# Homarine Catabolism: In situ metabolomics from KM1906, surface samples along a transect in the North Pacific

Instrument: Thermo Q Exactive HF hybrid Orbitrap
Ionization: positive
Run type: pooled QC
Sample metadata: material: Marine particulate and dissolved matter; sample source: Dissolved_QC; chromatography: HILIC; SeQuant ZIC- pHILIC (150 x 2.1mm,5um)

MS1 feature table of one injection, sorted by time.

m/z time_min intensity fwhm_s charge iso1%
618.805 14.32 2.1e4 7 - -
199.930 14.32 2.0e4 11 - -
238.889 14.32 1.8e4 7 - -
284.870 14.33 9.4e4 6 - -
404.819 14.33 3.9e4 8 - -
520.356 14.33 3.6e4 7 - -
180.895 14.33 3.3e4 9 - -
300.929 14.33 2.9e4 33 - -
257.153 14.33 2.5e4 5 - -
223.945 14.33 2.4e4 10 - -
232.114 14.33 2.0e4 23 - -
178.123 14.33 1.9e4 178 - -
402.868 14.33 1.9e4 22 - -
198.896 14.33 1.8e4 8 - -
576.833 14.33 1.7e4 10 - -
340.866 14.35 6.6e4 7 - -
312.041 14.35 6.6e4 107 - -
278.862 14.35 5.3e4 8 - -
297.898 14.35 3.9e4 7 - -
502.788 14.35 3.6e4 6 - -
158.913 14.35 3.5e4 15 - -
338.924 14.35 3.2e4 7 - -
460.815 14.35 3.0e4 6 - -
319.880 14.35 2.7e4 6 - -
354.051 14.35 2.1e4 24 - -
234.116 14.35 2.0e4 25 - -
447.347 14.35 1.7e4 33 - -
154.086 14.35 1.7e4 37 - -
417.847 14.36 3.2e4 6 - -
398.812 14.36 2.7e4 12 - -
166.050 14.36 2.1e4 14 - -
167.107 14.36 2.0e4 13 - -
382.130 14.38 8.7e4 6 - -
377.882 14.38 5.4e4 10 - -
195.088 14.38 4.9e4 32 - -
264.884 14.38 3.9e4 10 - -
405.914 14.38 3.1e4 8 - -
497.832 14.38 2.8e4 6 - -
144.934 14.38 2.7e4 13 - -
612.825 14.38 2.6e4 6 - -
335.910 14.38 2.2e4 7 - -
259.929 14.38 1.8e4 7 - -
261.943 14.38 1.7e4 25 - -
73.077 14.38 1.7e4 17 - -
607.870 14.39 4.8e4 20 - -
450.904 14.39 3.2e4 11 - -
371.865 14.39 2.5e4 19 - -
455.860 14.39 2.2e4 7 - -
491.815 14.39 1.9e4 7 - -
446.930 14.39 1.8e4 8 - -
259.170 14.39 1.8e4 15 - -
139.979 14.39 1.7e4 17 - -
366.910 14.41 3.6e4 19 - -
169.122 14.42 1.8e4 30 - -
251.985 14.44 3.0e4 24 - -
407.936 14.44 2.2e4 13 - -
475.110 14.44 2.2e4 33 - -
235.951 14.45 6.6e4 21 - -
602.915 14.45 6.4e4 18 - -
77.039 14.45 4.7e4 30 - -
98.985 14.45 3.5e4 31 - -
60.058 14.45 3.3e4 6 - -
340.349 14.45 2.3e4 52 - -
211.005 14.45 2.2e4 11 - -
176.962 14.45 2.1e4 29 - -
216.160 14.45 1.9e4 17 - -
256.166 14.45 1.8e4 27 - -
712.954 14.47 7.7e4 13 - -
827.947 14.47 4.6e4 11 - -
599.956 14.47 2.8e4 14 - -
161.059 14.47 2.8e4 15 - -
714.950 14.47 2.7e4 12 - -
470.881 14.47 2.3e4 14 - -
227.266 14.47 2.0e4 33 - -
202.180 14.47 1.8e4 11 - -
707.998 14.48 5.7e4 12 - -
596.898 14.48 3.2e4 13 - -
832.903 14.48 2.7e4 13 - -
709.996 14.48 2.4e4 11 - -
606.809 14.48 2.3e4 18 - -
213.278 14.48 2.2e4 39 - -
675.937 14.48 2.1e4 13 - -
416.374 14.48 2.0e4 31 - -
149.117 14.48 2.0e4 55 - -
304.176 14.48 2.0e4 21 - -
174.131 14.48 1.7e4 60 - -
369.967 14.48 1.7e4 15 - -
135.024 14.50 2.2e4 17 - -
822.992 14.52 2.5e4 10 - -
254.973 14.52 2.3e4 17 - -
484.962 14.52 2.2e4 12 - -
363.016 14.53 1.0e5 12 - -
593.004 14.53 9.6e4 12 - -
478.010 14.53 9.1e4 12 - -
223.977 14.53 7.7e4 120 - -
230.995 14.53 7.2e4 16 - -
241.004 14.53 2.5e4 161 - -
445.949 14.53 2.3e4 19 - -
450.888 14.53 2.2e4 13 - -
97.017 14.53 1.9e4 20 - -
